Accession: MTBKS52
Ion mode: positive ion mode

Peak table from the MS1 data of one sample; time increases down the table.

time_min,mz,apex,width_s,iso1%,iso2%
8.04,557.161,1.2e1,4,-,-
8.05,111.520,1.2e1,16,-,-
8.08,130.967,6.1e1,54,-,-
8.08,171.995,1.3e1,8,-,-
8.09,186.960,4.6e1,4,-,-
8.09,115.966,1.9e1,8,-,-
8.09,145.931,1.5e1,8,-,-
8.11,141.960,4.1e1,7,-,-
8.12,169.976,2.2e1,6,-,-
8.13,149.023,2.4e1,4,-,-
8.15,158.005,1.1e1,6,-,-
8.17,139.989,2.4e1,12,-,-
8.17,111.519,1.4e1,6,-,-
8.19,156.975,1.7e1,4,-,-
8.19,141.958,3.6e1,5,-,-
8.20,159.966,1.6e1,12,-,-
8.22,115.964,2.4e1,8,-,-
8.22,169.978,1.8e1,4,-,-
8.25,112.959,1.4e1,6,-,-
8.26,154.993,1.4e1,3,-,-
8.27,186.960,4.8e1,6,-,-
8.27,100.508,1.7e1,12,-,-
8.27,171.991,1.5e1,13,-,-
8.30,141.963,4.2e1,6,-,-
8.34,169.976,2.4e1,5,-,-
8.41,111.519,1.8e1,10,-,-
8.41,143.960,1.2e1,5,-,-
8.42,100.506,1.8e1,8,-,-
8.43,139.992,2.0e1,8,-,-
8.43,184.976,1.5e1,4,-,-
8.46,139.987,2.1e1,13,-,-
8.46,184.982,1.4e1,8,-,-
8.46,159.969,1.4e1,6,-,-
8.49,241.886,1.8e1,5,-,-
8.51,143.966,1.4e1,4,-,-
8.51,159.964,1.3e1,3,-,-
8.52,265.104,3.5e1,4,-,-
8.52,182.980,1.8e1,5,-,-
8.53,171.995,2.2e1,10,-,-
8.54,111.518,1.2e1,11,-,-
8.55,115.965,2.6e1,7,-,-
8.56,111.984,2.3e1,5,-,-
8.58,100.509,1.6e1,7,-,-
8.59,258.892,1.2e1,3,-,-
8.60,154.992,2.3e1,16,-,-
8.61,169.980,2.1e1,5,-,-
8.63,130.966,5.9e1,18,-,-
8.67,141.962,4.6e1,8,-,-
8.67,265.106,4.5e1,5,-,-
8.67,169.977,1.8e1,9,-,-
8.68,186.957,5.0e1,17,-,-
8.68,156.965,1.4e1,5,-,-
8.68,241.883,1.3e1,10,-,-
8.69,158.003,1.4e1,4,-,-
8.70,139.986,2.2e1,4,-,-
8.70,117.964,1.3e1,5,-,-
8.73,171.998,1.3e1,5,-,-
8.75,139.989,1.7e1,3,-,-
8.76,145.931,1.1e1,10,-,-
8.78,111.518,1.3e1,7,-,-
8.79,112.961,1.4e1,7,-,-
8.79,156.973,1.2e1,3,-,-
8.82,111.984,2.5e1,11,-,-
8.83,115.966,2.0e1,7,-,-
8.85,100.507,1.9e1,8,-,-
8.86,169.977,1.5e1,2,-,-
8.86,184.983,1.4e1,4,-,-
8.88,139.983,1.8e1,7,-,-
8.88,182.982,1.5e1,6,-,-
8.91,111.519,1.6e1,6,-,-
8.92,143.955,1.2e1,6,-,-
8.95,113.015,1.2e1,5,-,-
8.96,171.994,1.4e1,7,-,-
8.96,145.932,1.3e1,4,-,-
8.97,130.967,5.4e1,72,-,-
8.99,169.979,1.9e1,8,-,-
8.99,117.962,1.2e1,2,-,-
9.01,143.962,1.6e1,7,-,-
9.02,117.937,1.3e1,5,-,-
9.06,241.886,1.6e1,4,-,-
9.07,112.961,1.3e1,4,-,-
9.09,790.375,4.5e1,5,-,-
9.09,425.134,4.3e1,7,-,-
9.09,147.063,2.1e1,3,-,-
9.10,486.094,3.9e1,7,-,-
9.10,281.100,3.7e1,4,-,-
9.10,489.109,2.0e1,5,-,-
9.11,466.217,5.5e1,6,-,-
9.12,288.289,2.7e1,8,-,-
9.12,487.102,2.6e1,6,-,-
9.12,488.264,2.3e1,6,-,-
9.12,111.519,1.7e1,7,-,-
9.12,111.983,2.0e1,8,-,-
9.13,369.166,2.6e1,5,-,-
9.13,115.965,2.4e1,19,-,-
9.13,644.397,1.1e1,5,-,-
9.14,111.516,1.5e1,6,-,-
9.14,321.044,1.4e1,3,-,-
9.15,419.231,3.7e1,6,-,-
9.16,258.243,3.5e1,9,-,-
9.16,411.173,1.3e1,3,-,-
9.18,139.990,2.4e1,4,-,-
9.18,419.224,3.2e1,2,-,-
9.18,154.989,1.5e1,13,-,-
9.18,112.961,1.3e1,10,-,-
9.20,141.962,3.6e1,4,-,-
9.21,171.995,1.1e1,12,-,-
9.23,111.985,2.0e1,3,-,-
9.24,186.955,4.1e1,9,-,-
9.24,110.017,3.1e1,88,-,-
9.25,388.186,1.1e1,6,-,-
9.27,111.520,1.5e1,7,-,-
9.27,154.996,1.4e1,5,-,-
9.28,139.988,2.4e1,15,-,-
9.29,110.017,2.7e1,8,-,-
9.32,156.965,1.2e1,4,-,-
9.35,186.961,4.1e1,8,-,-
9.35,241.886,1.7e1,5,-,-
9.37,143.954,1.2e1,7,-,-
9.38,115.964,2.0e1,6,-,-
9.38,112.962,1.9e1,8,-,-
9.39,159.966,1.4e1,7,-,-
9.39,182.981,1.2e1,6,-,-
9.42,141.962,4.4e1,7,-,-
9.43,112.515,1.2e1,9,-,-
9.45,154.993,1.7e1,7,-,-
9.46,110.019,2.4e1,10,-,-
9.46,241.882,1.9e1,11,-,-
9.50,115.967,1.9e1,8,-,-
9.50,140.997,1.4e1,7,-,-
9.51,184.985,1.9e1,7,-,-
9.52,128.954,3.9e1,8,-,-
9.54,112.957,1.8e1,6,-,-
9.54,143.961,1.7e1,7,-,-
9.55,115.963,1.8e1,11,-,-
9.56,100.508,2.5e1,14,-,-
9.56,154.990,2.2e1,6,-,-
9.56,159.965,1.2e1,3,-,-
9.58,128.951,5.8e1,20,-,-
9.60,169.981,1.2e1,5,-,-
9.61,171.990,1.1e1,3,-,-
9.62,141.959,4.3e1,27,-,-
9.66,110.017,2.8e1,20,-,-
9.68,140.991,1.2e1,4,-,-
9.69,141.963,3.7e1,4,-,-
9.70,143.961,1.4e1,4,-,-
9.74,186.961,3.8e1,4,-,-
9.75,111.984,1.9e1,13,-,-
9.77,158.003,1.2e1,7,-,-
9.78,186.956,4.1e1,15,-,-
9.78,112.964,1.2e1,4,-,-
9.83,182.983,1.5e1,6,-,-
9.83,111.518,1.8e1,32,-,-
9.84,143.958,1.8e1,5,-,-
9.84,171.991,1.1e1,5,-,-
9.85,141.963,4.6e1,11,-,-
9.86,141.959,4.3e1,3,-,-
9.86,139.990,2.4e1,4,-,-
9.87,183.081,3.2e1,8,-,-
9.89,100.012,1.1e1,4,-,-
9.90,182.976,1.7e1,3,-,-
9.90,117.959,1.1e1,6,-,-
9.91,241.886,1.1e1,6,-,-
9.92,130.969,4.6e1,4,-,-
9.97,169.978,1.5e1,7,-,-
9.99,159.962,1.2e1,6,-,-
10.00,110.017,3.2e1,21,-,-
10.02,143.960,1.6e1,10,-,-
10.02,171.996,1.1e1,4,-,-
10.03,415.214,4.3e1,3,-,-
10.03,186.959,3.8e1,15,-,-
10.05,186.963,3.8e1,8,-,-
10.05,460.263,5.1e1,5,-,-
10.05,446.248,2.5e1,4,-,-
10.05,101.075,1.2e1,5,-,-
10.06,415.205,4.2e1,5,-,-
10.07,154.991,2.1e1,12,-,-
10.08,184.975,1.6e1,5,-,-
10.09,141.959,4.2e1,20,-,-
10.09,112.518,1.3e1,6,-,-
10.11,139.989,2.8e1,22,-,-
10.16,140.997,1.6e1,3,-,-
10.16,117.953,1.5e1,3,-,-
10.16,115.966,2.3e1,9,-,-
10.18,346.291,3.2e1,5,25,-
10.21,128.952,4.2e1,27,-,-
10.22,130.968,4.1e1,35,-,-
10.22,111.518,1.9e1,20,-,-
10.23,346.297,5.0e1,7,-,-
10.23,154.987,2.0e1,9,-,-
10.24,186.957,4.2e1,9,-,-
10.24,141.963,3.8e1,5,-,-
10.24,135.118,1.8e1,8,-,-
10.25,182.983,1.3e1,3,-,-
10.25,112.959,1.2e1,4,-,-
10.26,143.960,1.6e1,3,-,-
10.26,159.966,1.1e1,7,-,-
10.27,346.289,3.4e1,7,-,-
10.27,113.015,1.5e1,37,-,-
10.28,360.310,4.3e1,14,-,-
10.28,335.259,3.7e1,8,-,-
10.28,701.360,3.3e1,5,-,-
10.28,677.368,3.0e1,6,-,-
10.28,390.314,2.3e1,4,39,-
10.28,732.283,1.9e1,4,-,-
10.28,241.888,1.6e1,3,-,-
10.29,367.140,4.9e1,4,-,-
10.29,366.143,2.9e1,9,-,-
10.29,367.647,1.9e1,9,-,-
10.29,515.317,1.7e1,4,-,-
10.29,705.837,1.6e1,6,-,-
10.31,186.961,4.3e1,2,-,-
10.31,184.987,1.5e1,4,-,-
10.32,261.217,3.6e1,5,-,-
10.33,659.366,6.3e1,7,50,-
10.33,115.964,2.7e1,5,-,-
10.33,111.977,1.6e1,4,-,-
10.33,368.638,1.1e1,6,-,-
10.33,497.307,6.2e1,6,-,-
10.33,367.145,5.2e1,7,-,-
10.34,404.338,4.6e1,10,27,-
10.35,390.319,5.3e1,6,-,-
10.36,571.235,1.6e1,10,-,-
10.36,243.208,1.4e1,5,-,-
10.37,515.310,1.4e1,3,-,-
10.38,731.285,4.3e1,5,-,-
10.38,335.253,2.6e1,8,-,-
10.38,241.884,2.0e1,8,-,-
10.38,243.216,1.4e1,5,-,-
10.39,115.967,2.3e1,4,-,-
10.45,241.881,1.8e1,8,-,-
10.46,110.018,2.8e1,16,-,-
10.46,540.303,1.6e1,6,-,-
10.47,492.269,2.6e1,6,-,-
10.48,141.958,3.4e1,7,-,-
10.48,111.983,1.8e1,10,-,-
10.49,477.278,2.7e1,5,-,-
10.49,115.963,2.7e1,12,-,-
10.49,111.518,2.5e1,17,-,-
10.50,139.989,3.5e1,17,-,-
10.50,112.516,1.4e1,8,-,-
10.51,186.957,3.6e1,5,-,-
10.55,516.319,1.3e1,4,-,-
10.55,705.837,2.8e1,7,-,-
10.55,660.379,1.3e1,3,-,-
10.56,497.309,3.9e1,8,33,-
10.56,571.236,1.5e1,4,-,-
10.57,368.139,3.1e1,7,-,-
10.57,229.140,1.2e1,7,-,-
10.58,335.260,5.9e1,4,29,-
10.58,659.356,2.7e1,11,-,-
10.58,569.242,1.2e1,4,-,-
10.60,367.145,5.9e1,7,38,-
10.60,186.964,3.4e1,4,-,-
10.60,143.962,1.8e1,4,-,-
10.60,704.821,1.5e1,7,-,-
10.61,115.967,1.7e1,3,-,-
10.61,309.203,1.4e1,7,-,-
10.61,617.269,1.3e1,4,-,-
10.62,595.289,2.7e1,3,-,-
10.62,111.522,2.1e1,7,-,-
10.62,468.308,1.6e1,9,-,-
10.62,358.154,1.5e1,5,-,-
10.63,706.835,1.1e1,3,-,-
10.65,186.957,3.5e1,5,-,-
10.65,515.320,2.6e1,3,-,-
10.65,701.352,4.6e1,5,-,-
10.65,128.951,3.4e1,9,-,-
10.65,111.983,1.8e1,11,-,-
10.65,577.279,1.4e1,7,-,-
10.66,677.377,1.8e1,4,-,-
10.67,243.209,1.6e1,3,-,-
10.68,367.650,1.9e1,6,-,-
10.71,115.962,2.1e1,9,-,-
10.71,143.963,1.8e1,6,-,-
10.71,154.989,1.6e1,7,-,-
10.71,243.888,1.2e1,8,-,-
10.73,492.272,3.1e1,11,-,-
10.73,100.010,1.3e1,2,-,-
10.78,143.958,2.0e1,11,-,-
10.80,110.017,3.0e1,53,-,-
10.81,452.245,1.7e1,6,-,-
10.81,140.995,1.3e1,4,-,-
10.82,145.955,1.7e1,4,-,-
10.82,111.987,1.3e1,4,-,-
10.83,141.960,4.4e1,23,-,-
10.85,184.986,2.2e1,14,-,-
10.86,154.989,2.0e1,5,-,-
10.90,128.952,3.8e1,31,-,-
10.91,241.886,1.2e1,3,-,-
10.93,331.134,1.6e1,5,-,-
10.93,140.992,1.1e1,2,-,-
10.93,115.966,2.9e1,4,-,-
10.94,143.962,2.7e1,14,-,-
10.95,577.275,3.8e1,3,26,-
10.95,113.014,1.3e1,11,-,-
10.96,154.988,2.0e1,4,-,-
10.98,113.963,3.8e1,7,-,-
10.98,348.144,1.2e1,5,-,-
10.99,494.330,1.3e1,5,-,-
11.00,186.961,4.2e1,7,-,-
11.00,333.136,1.3e1,5,-,-
11.00,241.889,1.1e1,5,-,-
11.01,182.978,1.6e1,5,-,-
11.02,577.279,3.6e1,8,-,-
11.03,100.011,1.1e1,5,-,-
11.04,130.970,2.4e1,2,-,-
11.06,141.986,1.7e1,9,-,-
11.07,143.964,2.3e1,4,-,-
11.08,111.979,1.2e1,5,-,-
11.09,140.992,1.7e1,5,-,-
11.09,335.253,1.3e1,4,-,-
11.10,154.992,2.0e1,5,-,-
11.11,141.958,4.0e1,14,-,-
11.11,184.984,2.4e1,5,-,-
11.11,461.181,1.4e1,4,-,-
11.12,494.314,1.9e1,4,-,-
11.12,488.252,1.8e1,7,-,-
11.14,487.242,5.5e1,7,-,-
11.14,558.167,3.0e1,8,-,-
11.14,528.246,2.3e1,9,-,-
11.15,186.956,2.9e1,6,-,-
11.15,506.254,2.2e1,6,-,-
11.15,277.219,2.2e1,2,-,-
11.15,559.178,2.0e1,5,-,-
11.16,291.194,2.7e1,10,-,-
11.16,140.995,1.5e1,5,-,-
11.17,186.963,3.6e1,6,-,-
11.18,506.263,1.8e1,10,-,-
11.18,112.516,1.4e1,27,-,-
11.19,469.230,3.5e1,5,-,-
11.21,337.269,2.6e1,5,-,-
11.21,154.993,1.5e1,4,-,-
11.22,113.014,1.9e1,14,-,-
11.23,542.322,4.7e1,5,-,-
11.25,154.988,1.6e1,6,-,-
11.25,113.018,1.2e1,4,-,-
11.27,635.199,5.1e1,10,-,-
11.27,186.960,2.7e1,3,-,-
11.28,633.199,4.4e1,5,40,-
11.28,184.987,2.3e1,18,-,-
11.29,143.961,2.7e1,11,-,-
11.29,141.986,1.9e1,5,-,-
11.29,111.985,1.6e1,6,-,-
11.30,581.297,1.8e1,5,-,-
11.30,412.209,1.4e1,3,-,-
11.30,165.991,1.3e1,9,-,-
11.31,632.190,2.9e1,9,-,-
11.31,538.314,2.7e1,4,-,-
11.31,110.015,1.9e1,5,-,-
11.31,140.994,1.6e1,5,-,-
11.32,532.340,1.4e1,5,-,-
11.34,601.263,4.4e1,9,42,-
11.35,497.313,2.9e1,4,-,-
11.36,113.964,4.5e1,45,-,-
11.36,561.267,3.3e1,8,42,-
11.36,596.308,2.2e1,8,-,-
11.37,141.960,3.8e1,17,-,-
11.37,354.273,2.1e1,3,-,-
11.37,111.519,2.6e1,39,-,-
11.37,112.517,1.4e1,9,-,-
11.38,154.985,1.4e1,4,-,-
11.41,538.312,1.7e1,4,-,-
11.41,524.291,1.3e1,5,-,-
11.42,143.960,2.5e1,7,-,-
11.42,500.278,2.1e1,3,-,-
11.42,482.318,2.3e1,7,-,-
11.43,169.975,1.2e1,4,-,-
11.44,128.951,3.1e1,13,-,-
11.44,460.279,2.7e1,8,-,-
11.44,1009.508,1.4e1,5,-,-
11.46,281.088,1.1e1,3,36,-
11.47,505.247,4.3e1,4,-,-
11.47,184.984,1.8e1,4,-,-
11.47,983.538,1.6e1,3,-,-
11.48,259.207,3.5e1,4,-,-
11.48,982.555,2.7e1,5,-,-
11.48,507.266,3.8e1,11,-,-
11.48,1011.509,1.8e1,5,-,-
11.48,1024.563,1.6e1,3,-,-
11.48,140.995,1.4e1,9,-,-
11.49,559.174,3.4e1,7,-,-
11.49,561.174,3.2e1,7,-,-
11.49,141.987,2.0e1,6,-,-
11.49,530.255,1.6e1,3,-,-
11.50,452.239,5.5e1,9,-,-
11.50,523.334,4.9e1,3,-,-
11.50,467.124,1.8e1,5,-,-
11.50,983.551,1.3e1,5,-,-
11.50,534.202,1.2e1,3,-,-
11.50,247.057,1.2e1,6,-,-
11.51,505.255,4.3e1,5,-,-
11.51,334.249,3.9e1,5,-,-
11.51,984.558,1.9e1,4,-,-
11.51,563.187,1.8e1,5,-,-
11.51,281.081,1.5e1,4,-,-
11.52,529.247,5.2e1,10,-,-
11.52,229.048,2.5e1,4,-,-
11.52,128.953,2.1e1,9,-,-
11.52,467.112,1.6e1,5,-,-
